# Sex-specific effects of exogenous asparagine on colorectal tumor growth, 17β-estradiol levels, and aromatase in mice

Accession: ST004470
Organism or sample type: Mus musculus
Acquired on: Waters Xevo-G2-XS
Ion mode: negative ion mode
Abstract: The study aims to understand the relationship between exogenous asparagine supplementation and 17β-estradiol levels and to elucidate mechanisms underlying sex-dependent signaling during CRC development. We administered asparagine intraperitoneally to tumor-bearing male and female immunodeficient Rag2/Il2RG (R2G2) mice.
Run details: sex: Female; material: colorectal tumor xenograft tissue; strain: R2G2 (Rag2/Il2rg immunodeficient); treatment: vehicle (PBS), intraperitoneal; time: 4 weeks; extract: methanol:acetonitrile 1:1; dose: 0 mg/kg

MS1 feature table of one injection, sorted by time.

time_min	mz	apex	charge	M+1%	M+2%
9.83	255.232	1.2e3	-	-	-
9.84	265.147	1.2e3	-	-	-
9.84	646.610	2.0e3	-	-	-
9.84	622.611	1.5e3	1	44	-
9.84	873.702	1.1e3	-	-	-
9.85	649.631	2.2e3	-	-	-
9.85	294.885	1.1e3	-	-	-
9.85	685.606	1.1e3	-	-	-
9.85	237.088	9.9e2	-	-	-
9.86	709.650	1.9e3	-	-	-
9.86	265.143	1.2e3	-	-	-
9.86	684.600	1.1e3	-	-	-
9.86	647.613	9.8e2	-	-	-
9.86	710.661	1.9e3	-	-	-
9.87	233.921	1.1e3	-	-	-
9.87	859.683	1.1e3	-	-	-
9.88	694.632	2.2e3	1	48	-
9.88	396.863	2.0e3	-	-	-
9.89	651.641	1.2e3	-	-	-
9.90	272.881	9.3e2	-	-	-
9.91	686.611	9.4e2	-	-	-
9.91	711.622	3.3e3	1	56	-
9.91	651.646	1.6e3	-	-	-
9.92	335.904	9.5e2	-	-	-
9.92	474.841	9.4e2	-	-	-
9.93	696.646	1.4e3	-	-	-
9.94	713.637	2.7e3	-	-	-
9.95	255.229	1.2e3	-	-	-
9.95	281.244	9.2e2	-	-	-
9.97	713.485	9.6e2	1	57	-
9.98	712.631	1.6e3	-	-	-
9.98	714.643	1.3e3	-	-	-
9.98	215.073	9.3e2	-	-	-
9.99	336.896	3.4e3	1	27	-
9.99	255.232	1.1e3	-	-	-
10.01	713.495	1.1e3	-	-	-
10.05	215.070	1.1e3	-	-	-
10.06	274.880	1.5e3	-	-	-
10.06	708.651	1.1e3	-	-	-
10.06	710.659	1.0e3	-	-	-
10.08	156.010	1.4e3	-	-	-
10.11	255.229	1.4e3	-	-	-
10.14	255.232	1.4e3	-	-	-
10.15	712.982	1.9e3	-	-	-
10.15	713.988	1.7e3	-	-	-
10.16	233.151	9.4e2	-	-	-
10.16	255.229	1.2e3	-	-	-
10.18	712.629	1.2e3	-	-	-
10.20	712.482	3.9e3	-	-	-
10.20	650.642	3.8e3	1	43	13
10.20	715.001	1.4e3	2	49	-
10.20	699.471	1.4e3	-	-	-
10.20	702.495	1.1e3	-	-	-
10.20	875.681	1.0e3	1	82	-
10.20	258.919	2.3e3	-	-	-
10.21	696.647	1.1e3	-	-	-
10.22	648.628	4.7e3	-	-	-
10.22	622.612	1.4e3	-	-	-
10.23	699.978	1.4e3	-	-	-
10.23	397.222	1.0e3	-	-	-
10.27	76.969	3.9e3	-	-	-
10.27	713.992	2.8e3	-	-	-
10.28	620.596	1.4e3	-	-	-
10.28	537.506	9.8e2	-	-	-
10.35	124.006	2.3e3	-	-	-
10.35	255.232	1.3e3	1	27	-
10.36	536.503	2.5e3	-	-	-
10.36	538.518	1.2e3	-	-	-
10.37	255.229	1.2e3	-	-	-
10.40	599.497	1.0e3	-	-	-
10.42	283.263	1.0e3	-	-	-
10.42	700.483	1.8e3	-	-	-
10.43	699.972	9.5e2	-	-	-
10.47	620.595	9.9e2	-	-	-
10.49	728.006	1.3e3	-	-	-
10.49	711.475	2.2e3	-	-	-
10.49	255.232	1.4e3	-	-	-
10.49	699.981	1.2e3	-	-	-
10.50	698.468	9.8e2	-	-	-
10.50	723.476	9.6e2	-	-	-
10.51	713.990	3.1e3	2	81	-
10.51	700.487	1.8e3	-	-	-
10.51	739.000	1.0e3	2	112	-
10.52	724.482	3.5e3	-	-	-
10.52	699.975	1.2e3	-	-	-
10.52	715.504	1.2e3	-	-	-
10.52	281.247	1.7e3	-	-	-
10.55	738.498	1.3e3	-	-	-
10.55	700.981	1.2e3	-	-	-
10.57	281.244	1.4e3	-	-	-
10.57	700.478	1.4e3	-	-	-
10.57	283.260	9.6e2	-	-	-
10.58	714.491	2.5e3	-	-	-
10.58	701.992	2.3e3	-	-	-
10.58	728.511	9.4e2	-	-	-
10.58	811.679	9.3e2	-	-	-
10.59	651.647	1.0e3	-	-	-
10.59	702.491	9.9e2	-	-	-
10.60	255.229	1.3e3	-	-	-
10.60	738.993	9.9e2	-	-	-
10.60	646.609	9.4e2	1	52	-
10.60	711.616	1.2e3	-	-	-
10.61	701.490	2.9e3	-	-	-
10.61	811.688	1.1e3	-	-	-
10.62	714.495	2.5e3	-	-	-
10.62	713.636	1.0e3	-	-	-
10.64	714.998	1.5e3	-	-	-
10.64	739.002	9.4e2	-	-	-
10.65	875.687	9.3e2	-	-	-
10.66	699.476	1.7e3	-	-	-
10.66	281.247	1.7e3	1	22	-
10.67	810.679	1.9e3	-	-	-
10.70	856.683	1.9e3	-	-	-
10.72	281.244	1.6e3	-	-	-
10.72	728.009	1.0e3	2	73	-
10.73	811.681	1.0e3	1	82	-
10.73	700.483	1.6e3	-	-	-
10.73	702.493	1.1e3	-	-	-
10.73	738.996	1.0e3	-	-	-
10.74	536.496	1.1e3	-	-	-
10.78	873.674	1.4e3	-	-	-
10.78	337.204	9.8e2	-	-	-
10.79	281.247	1.9e3	-	-	-
10.80	255.229	1.6e3	-	-	-
10.83	255.232	1.6e3	1	25	-
10.83	723.975	9.8e2	-	-	-
10.84	397.225	1.3e3	1	28	-
10.85	279.232	9.2e2	-	-	-
10.86	255.229	1.5e3	-	-	-
10.88	700.485	1.3e3	-	-	-
10.89	283.263	1.2e3	-	-	-
10.89	874.680	9.3e2	-	-	-
10.90	281.247	1.8e3	-	-	-
10.92	700.479	1.1e3	-	-	-
10.92	337.203	9.4e2	-	-	-
10.93	281.247	1.8e3	-	-	-
10.93	715.499	9.2e2	-	-	-
10.96	810.673	1.2e3	-	-	-
11.00	873.677	1.5e3	-	-	-
11.01	283.263	1.4e3	-	-	-
11.01	739.498	9.5e2	-	-	-
11.02	265.147	5.3e3	-	-	-
11.02	711.473	2.0e3	-	-	-
11.04	702.493	1.0e3	-	-	-
11.05	723.475	1.3e3	-	-	-
11.06	255.229	2.2e3	1	14	-
11.06	711.620	1.2e3	-	-	-
11.06	700.983	1.1e3	-	-	-
11.09	255.232	2.2e3	-	-	-
11.12	231.940	9.7e2	-	-	-
11.12	723.974	9.4e2	-	-	-
11.12	714.500	2.2e3	-	-	-
11.15	279.232	1.1e3	-	-	-
11.15	739.504	9.7e2	-	-	-
11.16	698.469	9.3e2	-	-	-
11.17	281.247	2.5e3	-	-	-
11.18	281.244	2.4e3	-	-	-
11.20	255.232	2.1e3	-	-	-
11.21	889.665	9.4e2	-	-	-
11.21	715.498	9.4e2	2	50	-
11.22	872.678	9.6e2	-	-	-
11.22	281.247	2.6e3	-	-	-
11.23	701.991	2.0e3	-	-	-
11.23	283.260	1.9e3	-	-	-
11.23	826.671	1.3e3	-	-	-
11.23	698.462	9.3e2	-	-	-
11.23	728.006	1.4e3	-	-	-
11.23	699.474	1.3e3	-	-	-
11.24	397.222	1.4e3	1	28	15
11.26	255.232	1.9e3	-	-	-
11.27	279.229	1.1e3	-	-	-
11.30	889.668	1.1e3	-	-	-
11.30	266.148	9.5e2	-	-	-
11.31	281.244	2.1e3	-	-	-
11.33	326.186	1.1e3	-	-	-
11.34	723.976	9.8e2	-	-	-
11.35	714.999	1.2e3	2	60	-
11.36	702.494	1.0e3	1	23	-
11.36	283.260	1.8e3	-	-	-
11.36	873.688	1.0e3	-	-	-
11.37	712.481	3.8e3	-	-	-
11.37	713.995	2.4e3	-	-	-
11.38	712.990	2.5e3	-	-	-
11.38	711.985	1.3e3	-	-	-
11.40	255.232	1.8e3	-	-	-
11.41	283.263	1.9e3	-	-	-
11.41	699.982	9.9e2	-	-	-
11.42	255.229	2.3e3	1	23	-
11.42	872.677	1.1e3	-	-	-
11.44	728.011	1.2e3	-	-	-
11.47	701.489	2.2e3	-	-	-
11.48	873.677	1.0e3	-	-	-
11.48	265.147	5.8e3	-	-	-
11.51	283.260	1.9e3	-	-	-
11.52	715.501	1.1e3	-	-	-
11.54	279.232	1.1e3	-	-	-
11.55	281.247	2.6e3	-	-	-
11.55	255.232	2.2e3	-	-	-
11.57	305.817	1.2e3	-	-	-
11.59	714.996	1.4e3	-	-	-
11.60	255.229	2.4e3	-	-	-
11.60	279.229	1.2e3	-	-	-
11.60	231.940	1.2e3	-	-	-
11.62	281.247	3.0e3	-	-	-
11.63	714.494	2.1e3	-	-	-
11.64	265.143	5.6e3	-	-	-
11.66	231.940	1.4e3	-	-	-
11.68	283.263	1.9e3	-	-	-
11.68	279.232	1.3e3	-	-	-
11.68	279.229	1.2e3	-	-	-
11.74	266.148	1.0e3	-	-	-
11.74	283.260	1.9e3	-	-	-
11.76	281.247	3.0e3	-	-	-
11.76	305.815	1.1e3	-	-	-
11.77	279.232	1.2e3	-	-	-
11.81	724.978	1.8e3	-	-	-
11.83	281.244	3.2e3	-	-	-
11.85	283.263	2.0e3	-	-	-
11.86	279.229	1.3e3	-	-	-
11.87	283.260	2.1e3	1	22	-
11.92	265.147	5.5e3	-	-	-
11.95	711.617	9.2e2	-	-	-
